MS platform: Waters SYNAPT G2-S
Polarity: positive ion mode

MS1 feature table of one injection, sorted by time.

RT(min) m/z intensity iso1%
7.23 221.155 2.4e2 -
7.24 445.118 2.8e2 -
7.24 123.046 4.1e2 -
7.25 105.070 2.5e2 15
7.25 221.152 2.5e2 -
7.26 519.138 2.9e2 -
7.26 91.055 2.8e2 -
7.26 235.169 3.4e2 -
7.29 220.181 2.6e2 -
7.29 179.063 4.1e2 -
7.29 199.178 2.7e2 -
7.30 159.117 3.8e2 -
7.30 187.126 3.0e2 -
7.31 158.095 2.8e2 -
7.31 136.020 2.4e2 -
7.32 429.087 2.7e2 -
7.32 519.129 2.6e2 54
7.32 203.179 2.4e2 -
7.32 355.068 4.3e2 -
7.33 205.157 2.8e2 -
7.33 504.109 2.5e2 -
7.33 117.069 3.5e2 -
7.33 174.127 3.0e2 -
7.33 235.167 3.0e2 -
7.34 187.126 2.8e2 -
7.34 199.181 2.6e2 -
7.34 162.099 2.5e2 -
7.35 519.136 3.7e2 -
7.35 130.031 3.3e2 -
7.35 104.051 2.8e2 -
7.35 235.170 2.7e2 -
7.35 205.157 2.6e2 -
7.36 280.096 2.6e2 -
7.36 355.070 3.6e2 -
7.36 131.085 3.4e2 -
7.36 504.103 3.2e2 31
7.36 109.065 2.4e2 -
7.36 133.065 2.7e2 -
7.37 505.101 2.7e2 -
7.37 105.069 2.6e2 -
